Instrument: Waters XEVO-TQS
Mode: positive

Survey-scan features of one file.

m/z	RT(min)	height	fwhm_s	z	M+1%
140.154	3.96	8.6e6	20	-	-
140.026	3.96	8.3e6	12	-	-
139.706	3.96	7.7e6	14	-	-
140.218	3.96	7.3e6	14	-	-
204.705	3.96	2.3e6	22	-	-
200.030	3.96	2.2e6	8	-	-
199.966	3.96	2.1e6	12	-	-
200.286	3.99	2.0e6	14	-	-
196.764	4.03	3.0e6	20	-	-
279.946	4.06	2.8e6	10	-	-
285.261	4.06	2.6e6	20	-	-
149.632	4.06	2.4e6	16	-	-
144.060	4.06	2.2e6	12	-	-
164.937	4.06	2.0e6	37	-	-
59.075	4.10	3.8e7	14	-	-
58.691	4.10	3.3e7	14	-	-
58.627	4.10	2.9e7	14	-	-
60.228	4.10	2.5e7	14	-	-
59.715	4.10	2.4e7	14	-	-
59.587	4.10	1.9e7	16	-	-
145.469	4.10	1.7e7	14	-	-
181.523	4.10	1.1e7	16	-	-
179.602	4.10	9.6e6	16	-	-
56.193	4.10	8.5e6	16	-	-
144.316	4.10	6.4e6	20	-	-
178.386	4.10	6.2e6	16	-	-
144.252	4.10	5.7e6	14	-	-
178.321	4.10	5.7e6	16	-	-
61.060	4.10	4.2e6	45	-	-
61.188	4.10	3.8e6	12	-	-
178.129	4.10	3.6e6	84	-	-
268.484	4.10	2.9e6	14	-	-
222.507	4.10	2.8e6	10	-	-
157.637	4.10	2.3e6	8	-	-
164.489	4.10	1.9e6	16	-	-
58.755	4.13	3.4e7	14	-	-
59.908	4.13	3.0e7	14	-	-
60.292	4.13	2.1e7	14	-	-
60.356	4.13	1.8e7	14	-	-
59.523	4.13	1.5e7	14	-	-
59.459	4.13	1.4e7	14	-	-
181.587	4.13	7.9e6	14	-	-
147.454	4.13	7.8e6	16	-	-
56.257	4.13	7.7e6	14	-	-
55.809	4.13	7.6e6	14	-	-
55.616	4.13	6.7e6	12	-	-
55.745	4.13	6.6e6	18	-	-
56.321	4.13	6.4e6	14	-	-
60.996	4.13	5.8e6	14	-	-
144.188	4.13	5.1e6	14	-	-
55.552	4.13	4.9e6	14	-	-
56.385	4.13	4.7e6	12	-	-
173.711	4.13	3.9e6	33	-	-
58.370	4.13	3.8e6	12	-	-
150.336	4.13	3.5e6	43	-	-
83.284	4.13	3.3e6	10	-	-
83.028	4.13	3.3e6	14	-	-
111.463	4.13	3.1e6	14	-	-
128.819	4.13	3.1e6	45	-	-
158.085	4.13	2.9e6	12	-	-
110.631	4.13	2.8e6	37	-	-
221.611	4.13	2.7e6	10	-	-
183.701	4.13	2.6e6	77	-	-
189.464	4.13	2.3e6	18	-	-
158.213	4.13	2.2e6	14	-	-
82.964	4.13	2.2e6	8	-	-
82.708	4.13	2.2e6	10	-	-
197.021	4.13	1.6e6	24	-	-
59.139	4.16	4.1e7	14	-	-
59.011	4.16	3.7e7	14	-	-
58.819	4.16	3.6e7	14	-	-
59.203	4.16	3.4e7	14	-	-
59.331	4.16	3.2e7	14	-	-
59.972	4.16	2.8e7	14	-	-
60.164	4.16	2.7e7	14	-	-
59.844	4.16	2.7e7	14	-	-
59.395	4.16	2.6e7	14	-	-
60.036	4.16	2.6e7	14	-	-
59.779	4.16	2.5e7	14	-	-
59.651	4.16	2.1e7	14	-	-
60.420	4.16	8.8e6	16	-	-
58.434	4.16	7.6e6	14	-	-
56.001	4.16	7.1e6	14	-	-
55.873	4.16	6.8e6	18	-	-
56.065	4.16	6.5e6	18	-	-
180.371	4.16	6.4e6	16	-	-
180.051	4.16	6.3e6	14	-	-
222.059	4.16	5.2e6	10	-	-
222.251	4.16	5.2e6	10	-	-
147.519	4.16	5.1e6	10	-	-
221.995	4.16	5.0e6	10	-	-
199.326	4.16	4.9e6	18	-	-
111.335	4.16	4.2e6	18	-	-
222.123	4.16	4.2e6	10	-	-
61.317	4.16	4.1e6	10	-	-
221.803	4.16	4.0e6	10	-	-
111.399	4.16	3.7e6	37	-	-
199.454	4.16	3.7e6	45	-	-
280.010	4.16	3.2e6	86	-	-
221.739	4.16	3.1e6	10	-	-
